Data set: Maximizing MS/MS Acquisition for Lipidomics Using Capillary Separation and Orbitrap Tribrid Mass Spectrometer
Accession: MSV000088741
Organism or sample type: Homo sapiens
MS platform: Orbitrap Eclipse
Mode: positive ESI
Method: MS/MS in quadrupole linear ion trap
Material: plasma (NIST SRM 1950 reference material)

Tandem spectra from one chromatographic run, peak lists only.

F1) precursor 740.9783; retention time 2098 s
(123.0441, 6); (184.0210, 100); (184.9250, 37); (185.9700, 13); (226.0800, 5); (294.9710, 4); (298.9350, 6); (319.1950, 5); (322.1260, 4); (336.1590, 4); (354.0291, 6); (356.7260, 5); (396.7420, 3); (400.6530, 4); (409.4631, 8); (409.8900, 7); (451.7300, 4); (467.3750, 7); (485.0620, 7); (493.5990, 8); (494.0620, 6); (494.3810, 6); (512.9890, 5); (535.4501, 5); (535.9421, 12); (575.8801, 6); (586.9940, 4); (618.0720, 18); (618.4600, 5); (621.3561, 5); (622.4840, 4); (647.8080, 4); (649.9490, 3); (653.3521, 5); (713.1510, 4); (723.4060, 9)

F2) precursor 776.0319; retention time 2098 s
(142.0920, 16); (184.0071, 40); (358.7711, 40); (386.6790, 30); (400.8920, 18); (401.8830, 30); (402.7910, 13); (426.7890, 41); (428.7940, 64); (443.7370, 47); (469.5121, 16); (470.7210, 61); (471.2391, 14); (485.7900, 31); (486.7690, 16); (496.9480, 13); (500.9451, 20); (511.8971, 42); (512.4791, 14); (512.9440, 100); (515.3010, 15); (516.7880, 41); (518.0320, 15); (527.5760, 14); (544.8150, 86); (545.2900, 23); (554.8831, 22); (580.9830, 36); (581.4580, 13); (586.9080, 16); (593.7141, 16); (594.0440, 35); (608.0480, 35); (675.9241, 16); (718.0620, 64); (718.5060, 24)

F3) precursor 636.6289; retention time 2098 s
(123.1440, 5); (184.0970, 5); (250.2941, 15); (252.2750, 10); (264.3240, 100); (266.3140, 7); (267.1110, 5); (268.2590, 9); (282.2661, 16); (337.2300, 28); (338.9310, 6); (339.3940, 30); (359.0260, 5); (384.8870, 7); (386.8580, 5); (400.7480, 12); (401.8051, 8); (412.8430, 5); (429.1280, 6); (442.8000, 14); (457.8070, 5); (469.7680, 6); (470.8190, 19); (484.8620, 10); (485.7361, 10); (511.8630, 8); (512.8981, 16); (527.9711, 9); (538.8080, 5); (539.1631, 5); (554.9050, 14); (555.3200, 6); (601.5570, 28); (618.3541, 6); (618.7131, 24); (620.8080, 6)

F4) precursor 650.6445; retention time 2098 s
(95.0430, 4); (97.0500, 4); (184.0520, 12); (252.3110, 5); (264.1901, 74); (265.3170, 8); (266.3140, 10); (277.9771, 3); (278.3400, 25); (282.2790, 12); (284.1260, 13); (300.2841, 5); (302.2710, 11); (354.7541, 5); (368.4160, 8); (382.7431, 12); (383.2780, 3); (384.9380, 3); (424.9910, 13); (442.1920, 4); (466.8150, 17); (481.9661, 9); (508.7521, 10); (509.1241, 16); (512.9200, 3); (523.5891, 7); (523.9960, 6); (551.0240, 43); (583.0130, 10); (597.4960, 3); (602.6200, 3); (614.6251, 8); (615.0350, 3); (620.6090, 3); (632.7070, 87); (650.6351, 100)

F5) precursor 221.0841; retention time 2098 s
(57.0500, 7); (62.9281, 3); (69.0431, 3); (73.0680, 19); (74.1000, 3); (75.0120, 10); (80.9560, 2); (83.0390, 3); (89.0050, 3); (91.0450, 19); (92.0560, 4); (93.0500, 10); (94.9890, 5); (97.0840, 4); (98.9610, 1); (105.0520, 1); (107.0821, 3); (109.1170, 3); (110.9621, 2); (121.0370, 8); (123.1670, 4); (136.9090, 2); (139.0651, 3); (145.1301, 2); (149.0540, 100); (163.0780, 5); (166.8210, 3); (167.1510, 2); (176.8030, 2); (177.1700, 4); (181.1271, 5); (195.2130, 2); (205.1330, 3); (208.1730, 2); (209.0310, 9); (210.9671, 2)

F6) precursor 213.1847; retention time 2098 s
(55.0480, 47); (56.9691, 64); (67.0350, 9); (69.0240, 100); (73.0150, 15); (78.9400, 10); (81.0320, 15); (84.9881, 9); (91.0370, 9); (93.1141, 8); (95.1081, 13); (97.0720, 21); (99.0210, 69); (105.0651, 12); (107.0531, 13); (109.0541, 10); (111.0621, 11); (113.0441, 10); (121.0721, 10); (123.0360, 10); (125.0530, 16); (126.0260, 23); (127.0791, 22); (131.0230, 6); (135.1210, 6); (138.9951, 7); (140.9681, 50); (143.0391, 21); (152.9591, 8); (157.0650, 28); (166.9220, 9); (167.9601, 5); (170.1121, 5); (170.9260, 16); (185.1550, 18); (195.1010, 21)

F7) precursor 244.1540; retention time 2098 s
(54.9561, 77); (57.0231, 2); (57.9240, 2); (68.9210, 3); (72.9740, 25); (81.0260, 3); (83.0721, 100); (83.9550, 2); (86.0220, 2); (103.0841, 3); (107.0921, 3); (112.0410, 11); (113.9940, 4); (116.0450, 2); (117.0411, 2); (121.1000, 2); (122.9680, 2); (130.0450, 6); (132.0170, 5); (133.9570, 2); (141.1141, 2); (142.0011, 2); (144.0860, 2); (153.1760, 2); (155.0740, 3); (157.9480, 3); (159.9890, 22); (162.0270, 2); (169.8630, 3); (180.0761, 3); (183.9410, 3); (187.9460, 5); (198.0610, 5); (216.0390, 13); (225.9590, 5); (234.0500, 2)

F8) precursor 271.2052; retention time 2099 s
(56.9611, 98); (66.9990, 40); (69.0290, 62); (71.0401, 35); (81.0570, 36); (82.9330, 31); (85.0380, 56); (89.0950, 22); (95.0910, 75); (99.0941, 39); (109.0240, 85); (111.0780, 49); (121.1640, 31); (122.9500, 26); (130.0520, 53); (133.0780, 46); (135.0770, 28); (142.0090, 100); (143.0410, 34); (145.0420, 31); (147.0220, 92); (148.9800, 32); (155.0551, 38); (159.0730, 27); (165.0190, 28); (169.0380, 29); (171.0320, 34); (175.1111, 43); (187.0060, 40); (189.1141, 29); (200.9380, 23); (211.1440, 93); (213.0870, 32); (215.0960, 57); (229.0580, 100); (253.2040, 62)

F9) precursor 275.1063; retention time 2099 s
(56.9900, 17); (66.9050, 8); (69.0980, 8); (71.0881, 12); (81.0400, 7); (82.9851, 5); (85.0680, 6); (89.0170, 6); (95.0071, 23); (97.1070, 5); (105.0840, 100); (107.0571, 11); (109.0210, 15); (111.1380, 13); (121.0921, 7); (123.0950, 39); (133.0870, 8); (135.0861, 15); (137.1151, 9); (147.1360, 6); (149.0561, 20); (151.1131, 7); (159.0761, 9); (161.0450, 7); (163.0680, 10); (165.0840, 19); (173.1480, 10); (175.1670, 8); (177.1490, 6); (187.0001, 5); (191.0450, 5); (197.0830, 71); (201.1130, 13); (215.1571, 6); (229.1041, 5); (257.1641, 45)

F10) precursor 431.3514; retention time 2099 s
(56.9980, 12); (69.0060, 9); (71.0330, 12); (73.0440, 23); (83.0870, 8); (85.0980, 16); (91.0560, 15); (95.0761, 9); (97.1080, 9); (107.0100, 7); (108.9630, 8); (149.0860, 8); (150.9790, 17); (164.9680, 33); (166.0380, 11); (166.9451, 93); (177.0111, 7); (187.1570, 8); (193.1521, 7); (202.1700, 7); (203.1300, 9); (205.1241, 9); (207.0140, 22); (216.1491, 11); (231.0901, 10); (247.0500, 7); (249.2660, 9); (342.8030, 15); (344.8591, 13); (359.1560, 10); (359.9611, 17); (360.8240, 33); (361.1260, 46); (403.3800, 11); (413.3500, 32); (431.3480, 100)

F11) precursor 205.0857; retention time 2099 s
(42.9020, 18); (66.9730, 14); (69.0730, 34); (88.1141, 22); (92.9781, 20); (95.9781, 27); (99.9060, 21); (101.0680, 15); (101.8960, 17); (104.9900, 14); (106.9570, 20); (118.9660, 47); (119.9240, 59); (121.0390, 16); (122.1270, 84); (122.9661, 23); (123.9050, 20); (125.1160, 24); (129.0651, 24); (132.0390, 27); (132.9400, 43); (135.0890, 19); (142.8661, 15); (145.9591, 13); (149.0080, 100); (149.9080, 94); (160.1270, 56); (160.8480, 28); (162.0550, 19); (163.9971, 66); (164.9370, 42); (172.9130, 19); (177.9451, 74); (188.0190, 75); (190.9790, 39); (195.9920, 19)

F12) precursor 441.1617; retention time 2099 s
(56.9831, 6); (66.9900, 3); (69.0641, 4); (71.0560, 5); (81.0460, 4); (88.9550, 3); (95.0350, 6); (97.0740, 6); (99.0270, 100); (102.0890, 3); (111.0650, 7); (116.8570, 3); (121.1170, 5); (135.0400, 4); (139.0801, 3); (149.0931, 3); (152.9150, 6); (159.0060, 10); (171.0710, 2); (181.0270, 8); (217.2771, 3); (247.2031, 4); (265.1150, 5); (315.1610, 11); (329.0361, 7); (341.0840, 3); (352.0060, 23); (352.3521, 10); (354.7701, 3); (356.6620, 29); (370.7100, 22); (381.3820, 21); (384.9671, 4); (385.3360, 3); (398.8510, 8); (399.2110, 3)

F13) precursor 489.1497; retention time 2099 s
(56.9170, 5); (73.9571, 6); (91.0431, 10); (95.0090, 4); (104.9960, 100); (117.0590, 3); (123.0360, 46); (148.9590, 13); (167.0890, 5); (215.1511, 4); (225.2320, 4); (229.1480, 5); (233.0391, 6); (240.9301, 8); (282.2440, 3); (285.3130, 3); (316.0500, 4); (321.0180, 5); (328.2371, 12); (377.1660, 21); (378.0391, 3); (389.0231, 3); (393.0790, 9); (400.9730, 30); (401.3940, 4); (402.6971, 4); (405.2540, 4); (406.0080, 3); (411.1021, 48); (415.3021, 3); (418.3540, 5); (418.9710, 56); (433.1420, 5); (440.7970, 5); (471.3150, 13); (472.2940, 6)

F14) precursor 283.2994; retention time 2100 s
(54.9110, 11); (56.9590, 7); (69.0640, 5); (81.0740, 2); (83.0490, 4); (88.1011, 36); (95.0581, 2); (97.1180, 4); (98.9770, 1); (107.0870, 2); (109.0720, 3); (111.0740, 3); (121.0551, 2); (125.0710, 1); (135.0221, 1); (141.9720, 100); (149.1031, 2); (185.1851, 1); (195.1051, 1); (211.0651, 1); (213.1560, 1); (223.2050, 1); (268.9131, 1)

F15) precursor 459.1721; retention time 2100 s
(71.0510, 13); (72.8810, 20); (73.9901, 9); (81.0491, 9); (91.0370, 17); (102.1020, 11); (119.0230, 8); (123.0751, 12); (148.9480, 83); (149.8880, 18); (159.0150, 87); (166.9930, 57); (167.9621, 22); (172.9321, 9); (216.0741, 10); (221.1190, 50); (222.1260, 67); (225.1030, 99); (226.0030, 58); (226.9800, 17); (227.9310, 10); (239.0790, 82); (240.1050, 59); (246.2170, 8); (267.1631, 16); (281.9680, 7); (295.1970, 10); (296.2031, 19); (299.0080, 34); (299.3710, 24); (299.9840, 85); (356.1580, 8); (370.1381, 14); (383.2921, 100); (386.2521, 7); (442.2860, 7)

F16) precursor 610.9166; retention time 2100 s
(73.0181, 7); (91.0670, 16); (148.9931, 5); (166.9700, 5); (220.9740, 13); (238.8871, 12); (240.0511, 13); (285.1241, 9); (285.8701, 9); (299.0721, 14); (299.9720, 22); (303.0400, 6); (303.9151, 6); (313.3410, 9); (355.1520, 66); (356.0930, 100); (356.7160, 5); (371.0871, 5); (372.9740, 8); (374.0800, 5); (384.3340, 5); (384.6570, 14); (399.7821, 5); (416.0280, 15); (419.0370, 6); (419.9211, 9); (420.7670, 5); (426.9560, 14); (441.7890, 8); (468.7970, 17); (483.8720, 14); (510.8190, 18); (511.1990, 7); (514.6220, 5); (514.9631, 15); (593.4260, 4)

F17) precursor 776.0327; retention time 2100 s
(122.8911, 21); (147.0261, 23); (386.6970, 52); (387.8611, 25); (423.6590, 15); (427.6890, 22); (429.8520, 49); (444.5271, 19); (459.7690, 15); (468.7350, 22); (470.8331, 20); (471.8560, 51); (486.7450, 26); (512.8320, 39); (513.3141, 23); (513.9600, 100); (516.3070, 17); (517.3580, 20); (518.0620, 23); (527.9670, 23); (536.8640, 17); (539.7601, 35); (544.8590, 43); (545.8400, 29); (555.8911, 19); (557.8481, 15); (566.8060, 35); (567.9490, 26); (581.9681, 30); (593.8010, 21); (594.6931, 17); (595.0710, 24); (607.3630, 16); (654.7280, 49); (718.6890, 18); (719.0291, 30)

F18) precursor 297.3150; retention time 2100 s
(54.8941, 18); (56.9641, 26); (67.0390, 4); (69.0410, 12); (71.0181, 12); (73.0550, 28); (75.0301, 6); (81.0840, 13); (83.0221, 19); (85.0870, 8); (91.0570, 24); (93.0190, 12); (95.0780, 12); (106.9900, 5); (109.0070, 6); (111.0720, 14); (121.0931, 7); (123.0860, 11); (133.0831, 7); (135.0340, 6); (136.9481, 4); (139.0551, 6); (149.1730, 9); (152.9391, 3); (162.9840, 3); (185.1160, 3); (199.1380, 6); (223.1431, 4); (225.1210, 32); (226.0181, 14); (227.0941, 100); (228.9850, 14); (261.1221, 6); (279.0851, 4); (281.0941, 9); (283.0830, 13)

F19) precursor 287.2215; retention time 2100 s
(54.9310, 19); (62.9480, 13); (69.0000, 54); (71.0050, 10); (72.9130, 13); (81.0141, 18); (82.9510, 15); (85.0451, 16); (99.0030, 100); (107.1390, 16); (111.1020, 73); (119.1580, 16); (124.9120, 22); (133.0910, 13); (135.1111, 12); (143.0510, 9); (145.1140, 15); (147.1101, 17); (151.1451, 11); (158.9550, 9); (160.8960, 19); (163.0920, 28); (171.1510, 10); (177.1180, 9); (186.9681, 21); (189.1031, 12); (205.1880, 12); (212.9990, 10); (224.9301, 15); (227.2551, 23); (228.9830, 11); (231.2400, 19); (241.1900, 10); (242.1480, 9); (269.1281, 43); (270.7361, 20)

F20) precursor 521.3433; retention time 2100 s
(66.9790, 5); (69.0211, 6); (74.0100, 6); (81.1071, 10); (83.0810, 5); (86.0461, 5); (102.0940, 20); (102.9770, 6); (104.1010, 59); (105.0581, 16); (109.0090, 5); (111.1161, 5); (123.1590, 9); (124.8511, 7); (160.8451, 6); (166.9951, 6); (177.0371, 6); (184.0421, 100); (185.0900, 41); (197.8350, 6); (216.0060, 7); (223.0410, 7); (227.0990, 6); (257.9631, 7); (283.1580, 7); (284.3330, 5); (285.1010, 10); (299.0051, 6); (301.1761, 8); (337.0550, 5); (416.9901, 6); (421.4111, 8); (444.3621, 5); (485.1761, 6); (503.1300, 6); (503.5240, 29)

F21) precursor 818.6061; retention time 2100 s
(71.0131, 2); (83.0590, 2); (86.0641, 6); (105.1220, 1); (146.9010, 3); (184.1111, 100); (185.0701, 11); (185.9881, 6); (283.9100, 1); (355.0181, 1); (372.2750, 1); (402.2650, 1); (452.7080, 1); (462.9070, 1); (475.1190, 1); (520.6370, 1); (547.7430, 1); (623.0280, 1); (634.2830, 2); (635.5320, 4); (636.0211, 1); (659.4991, 1); (694.8190, 1); (758.3890, 2); (759.5640, 14); (760.0880, 1); (801.3860, 1)

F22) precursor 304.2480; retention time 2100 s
(55.0391, 7); (56.9080, 4); (57.9370, 2); (68.9500, 42); (70.9830, 4); (72.9110, 3); (73.9810, 3); (80.9910, 4); (85.0430, 4); (91.0060, 3); (94.9481, 3); (97.0000, 3); (99.0130, 8); (101.0721, 4); (107.0250, 4); (109.0700, 5); (111.0981, 100); (113.0480, 16); (130.8631, 3); (135.0920, 4); (143.1241, 5); (149.0711, 3); (150.0680, 5); (163.1090, 3); (171.0551, 3); (188.9031, 2); (198.8690, 4); (199.2010, 4); (202.1900, 4); (203.0410, 2); (215.0991, 4); (216.1710, 4); (220.0611, 3); (258.1360, 2); (286.0721, 5); (286.8810, 3)

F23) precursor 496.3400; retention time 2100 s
(59.9680, 2); (86.1031, 6); (104.1090, 71); (124.9751, 1); (184.0750, 100); (258.0441, 2); (313.1880, 2); (327.0470, 2); (327.9980, 3); (383.1871, 2); (384.0700, 10); (419.2800, 1); (439.2191, 4); (440.2971, 19); (478.3880, 17)

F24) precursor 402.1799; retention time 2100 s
(73.0540, 18); (73.9900, 8); (90.9731, 14); (92.0120, 5); (99.0340, 50); (99.9860, 17); (125.0771, 3); (129.1050, 8); (149.0000, 29); (149.9320, 13); (157.0010, 3); (167.0090, 31); (167.9211, 14); (171.1650, 18); (184.9790, 8); (221.1131, 47); (222.0811, 60); (225.0270, 100); (225.9720, 82); (227.0860, 17); (227.9970, 21); (239.0240, 53); (240.0950, 67); (282.3530, 4); (290.9050, 3); (294.7810, 3); (295.1660, 28); (295.8900, 35); (296.2430, 54); (298.9020, 6); (299.2720, 8); (299.9611, 43); (313.1040, 9); (313.9410, 24); (367.2531, 3); (385.1261, 3)

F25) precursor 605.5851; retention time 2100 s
(67.0090, 4); (69.0930, 7); (71.0170, 5); (81.0460, 8); (83.0530, 6); (84.9280, 6); (95.0831, 6); (97.0770, 7); (107.0531, 2); (109.0120, 8); (111.1020, 3); (121.0650, 9); (123.1040, 2); (127.0930, 2); (135.0430, 2); (141.1070, 2); (225.1060, 5); (254.1901, 5); (264.2750, 15); (265.1581, 14); (267.1870, 2); (272.2210, 3); (282.3170, 4); (283.2380, 2); (299.2971, 95); (300.1261, 6); (341.2701, 2); (345.0940, 2); (346.3300, 100); (387.6980, 2); (402.9400, 2); (501.8031, 2); (542.5021, 2); (555.8121, 3); (570.6240, 88); (588.5190, 2)

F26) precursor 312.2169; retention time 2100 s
(56.9980, 92); (58.8871, 6); (69.0910, 8); (70.9610, 6); (72.9611, 23); (73.9260, 9); (88.1210, 5); (91.0550, 15); (95.0790, 5); (97.0441, 7); (105.1150, 5); (107.0200, 9); (121.0700, 5); (123.0210, 16); (133.0790, 10); (137.0450, 11); (141.1361, 5); (147.0230, 13); (149.1370, 18); (153.0340, 7); (162.9560, 4); (165.0080, 26); (175.1490, 8); (192.9800, 9); (221.1261, 53); (222.0961, 72); (225.0660, 31); (225.9660, 46); (227.8620, 4); (239.1220, 45); (240.0590, 100); (249.1971, 57); (267.1020, 32); (277.2520, 15); (294.2440, 4); (295.2300, 4)

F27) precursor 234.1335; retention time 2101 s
(42.9400, 5); (54.9660, 14); (60.0861, 1); (71.0330, 5); (80.9360, 1); (83.9921, 3); (86.0470, 1); (89.0650, 9); (94.9880, 3); (99.0191, 7); (101.0271, 20); (111.0260, 63); (117.0591, 5); (122.0440, 3); (122.9800, 2); (126.9070, 2); (128.9971, 8); (132.9200, 2); (135.8371, 2); (144.9680, 3); (147.9720, 3); (155.0070, 75); (157.0131, 2); (160.0000, 4); (171.2090, 2); (173.0880, 84); (174.1210, 3); (178.1030, 2); (187.9270, 2); (190.1621, 4); (199.0240, 18); (204.1491, 2); (205.1490, 1); (206.1521, 8); (216.2230, 9); (217.0681, 100)

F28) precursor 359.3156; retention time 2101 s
(54.9340, 9); (56.9541, 8); (66.9490, 3); (68.9180, 4); (70.9921, 8); (72.9741, 3); (81.0310, 6); (83.0650, 6); (85.0750, 7); (90.9821, 6); (95.0561, 8); (96.9730, 6); (99.0250, 100); (100.0780, 44); (109.1320, 4); (111.0261, 3); (123.0770, 3); (135.0180, 2); (145.0410, 3); (169.1120, 2); (172.9040, 3); (176.9240, 10); (187.1691, 3); (199.1490, 2); (207.2000, 3); (226.0441, 4); (238.1640, 2); (256.9800, 2); (269.0080, 4); (270.1100, 18); (284.9290, 4); (288.9391, 3); (299.2200, 2); (317.1170, 2); (324.9091, 3); (341.1650, 17)

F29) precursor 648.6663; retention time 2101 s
(69.0031, 2); (70.9750, 1); (83.0230, 3); (97.0580, 4); (111.0550, 1); (195.1660, 2); (202.0591, 1); (252.1850, 4); (262.2030, 19); (264.2210, 44); (264.7900, 3); (265.3210, 2); (266.3221, 1); (280.2990, 13); (282.2570, 100); (300.3160, 15); (331.2471, 2); (349.2060, 3); (366.4000, 9); (398.8241, 2); (422.9731, 2); (428.0221, 2); (440.8921, 1); (465.0581, 2); (521.7870, 2); (536.3521, 1); (548.9421, 5); (567.6320, 1); (580.9350, 2); (592.8180, 2); (600.6580, 2); (612.6220, 2); (613.9111, 1); (630.3401, 2); (630.8420, 71); (631.6990, 3)

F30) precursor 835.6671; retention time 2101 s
(71.0481, 1); (86.0590, 10); (125.0100, 2); (146.9820, 7); (184.0591, 100); (185.0120, 15); (630.5601, 2); (651.6321, 2); (652.6390, 69); (653.2850, 2); (776.6561, 38)

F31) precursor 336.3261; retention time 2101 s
(55.0651, 36); (56.9140, 38); (68.9510, 47); (70.9880, 20); (72.9081, 20); (81.0230, 80); (83.1050, 90); (85.1010, 21); (86.0111, 23); (88.9240, 58); (93.1230, 27); (95.1230, 65); (96.9890, 100); (105.1091, 19); (109.0531, 22); (111.0641, 42); (118.9990, 28); (120.9950, 19); (123.0721, 72); (135.0100, 50); (149.0520, 55); (150.9150, 30); (151.8301, 25); (161.1891, 28); (175.1230, 44); (181.8700, 19); (212.2120, 23); (218.0190, 19); (219.2620, 38); (221.2480, 36); (234.9760, 26); (237.0711, 20); (276.1091, 28); (301.0130, 46); (318.2050, 42); (319.1880, 75)

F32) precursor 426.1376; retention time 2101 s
(56.9221, 3); (70.9771, 4); (81.0580, 2); (83.0960, 3); (85.1121, 3); (86.0990, 2); (99.1110, 3); (101.0301, 15); (102.1151, 2); (111.1171, 3); (130.8831, 2); (227.8041, 2); (229.0640, 67); (247.0610, 2); (254.0090, 2); (268.3040, 5); (270.9481, 28); (271.2780, 2); (277.2281, 2); (289.1430, 8); (298.2671, 2); (310.9631, 3); (348.9950, 7); (349.2980, 6); (354.6820, 5); (355.7761, 100); (356.6750, 3); (357.9401, 2); (369.6510, 3); (370.0620, 11); (383.9700, 27); (385.1670, 4); (385.7470, 2); (395.4010, 2); (408.8840, 3); (409.2100, 3)

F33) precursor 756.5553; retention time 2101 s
(86.0220, 4); (124.9860, 1); (184.1060, 100); (185.1021, 30); (186.0370, 12); (570.5810, 6); (572.4700, 1); (696.4720, 1)

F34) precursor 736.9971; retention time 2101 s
(84.8670, 17); (108.9751, 17); (183.9500, 24); (251.1330, 19); (265.2740, 18); (384.7281, 62); (399.9030, 18); (400.8640, 15); (426.7030, 55); (427.1090, 27); (437.2990, 100); (442.8721, 23); (465.1901, 24); (465.5310, 45); (466.8760, 15); (468.8221, 47); (469.9561, 16); (483.6860, 15); (491.0460, 22); (491.4110, 26); (493.3380, 95); (510.9680, 72); (512.7200, 15); (525.0330, 23); (547.5130, 15); (553.0500, 79); (575.5551, 94); (594.2720, 15); (607.2051, 22); (619.7310, 23); (635.0231, 17); (650.2020, 18); (658.7830, 24); (659.1520, 55); (667.9250, 21); (683.5770, 19)

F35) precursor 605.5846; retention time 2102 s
(67.0110, 3); (71.0800, 5); (83.0140, 10); (84.0480, 9); (95.0440, 10); (97.0701, 17); (102.0231, 5); (109.1311, 7); (122.9650, 6); (124.0731, 4); (170.0730, 4); (201.9430, 8); (219.1880, 4); (250.0871, 4); (254.2411, 6); (264.2421, 11); (265.1740, 9); (266.3151, 17); (268.3370, 6); (273.2850, 7); (283.7730, 4); (299.2220, 52); (300.2801, 51); (300.7300, 4); (324.9641, 4); (340.3021, 14); (346.3570, 42); (347.3010, 69); (374.0360, 4); (398.3310, 4); (429.8931, 5); (431.7281, 4); (539.9260, 4); (570.4561, 8); (571.6030, 100); (588.5100, 7)

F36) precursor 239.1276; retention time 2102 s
(54.9890, 9); (56.8961, 35); (69.0360, 13); (70.9020, 5); (73.0551, 52); (80.9760, 8); (83.0210, 11); (85.0321, 7); (89.0350, 21); (91.0490, 57); (93.0340, 5); (95.0490, 22); (97.0800, 8); (104.9970, 29); (111.0940, 6); (113.0670, 4); (119.0910, 12); (120.9740, 6); (123.0940, 14); (132.9801, 12); (135.0370, 5); (137.0280, 7); (142.9470, 4); (147.0721, 5); (148.9840, 6); (151.0911, 8); (157.0831, 6); (161.1410, 10); (162.9850, 8); (165.0521, 9); (174.9690, 8); (179.1900, 11); (193.0790, 15); (197.1141, 7); (211.0621, 8); (221.0901, 100)

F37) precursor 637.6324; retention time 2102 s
(95.0170, 15); (250.3081, 13); (264.1660, 100); (265.2940, 91); (266.3291, 12); (267.2170, 12); (282.1560, 10); (301.2031, 10); (337.1470, 27); (338.1320, 20); (339.3021, 27); (340.2770, 55); (357.7171, 27); (358.8880, 11); (387.9961, 11); (393.0040, 13); (402.7460, 10); (413.7620, 12); (429.4700, 15); (429.7980, 19); (444.6610, 10); (445.0800, 10); (456.0460, 13); (471.9390, 26); (512.9380, 18); (513.8160, 15); (525.1990, 62); (528.8990, 13); (539.8561, 20); (581.1440, 59); (581.4590, 59); (582.0480, 10); (601.5240, 12); (602.5551, 54); (602.9080, 10); (619.6130, 47)

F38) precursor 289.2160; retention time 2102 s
(54.9910, 14); (56.9470, 18); (64.9390, 9); (69.0460, 12); (80.9801, 16); (83.0310, 9); (95.0970, 14); (96.9850, 21); (99.0490, 88); (105.0550, 8); (106.9650, 7); (111.1110, 10); (113.0970, 9); (114.9331, 8); (121.0890, 37); (133.0931, 13); (135.0991, 8); (137.0161, 11); (145.1511, 7); (148.8670, 7); (159.9270, 6); (162.8621, 8); (173.0150, 8); (174.8170, 8); (177.1100, 10); (187.1300, 7); (189.0160, 7); (193.2041, 6); (201.1621, 11); (227.1501, 12); (229.0960, 43); (243.2090, 15); (246.9890, 8); (261.0911, 8); (271.1050, 29); (289.2170, 100)

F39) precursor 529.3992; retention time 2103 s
(85.1071, 2); (86.0940, 6); (102.1240, 11); (103.1271, 4); (123.0440, 2); (124.9460, 1); (183.9901, 100); (258.0910, 3); (346.3360, 1); (511.4481, 24); (529.3990, 63)

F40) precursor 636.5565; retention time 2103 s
(81.0391, 4); (83.0030, 4); (85.0910, 4); (95.0971, 4); (97.0961, 4); (184.0271, 11); (252.2310, 8); (264.2430, 100); (265.2031, 11); (266.2920, 13); (267.2350, 4); (268.2171, 8); (278.3161, 7); (337.2420, 29); (339.2141, 51); (357.6741, 5); (400.3811, 7); (400.8120, 11); (428.7190, 17); (443.1720, 4); (454.8510, 4); (457.6620, 4); (471.0740, 18); (484.8700, 13); (485.7740, 7); (496.8381, 8); (498.8880, 6); (511.9321, 8); (512.9000, 10); (538.7960, 7); (555.0110, 11); (600.3311, 4); (600.7420, 9); (601.5010, 39); (618.6270, 27); (636.5640, 17)
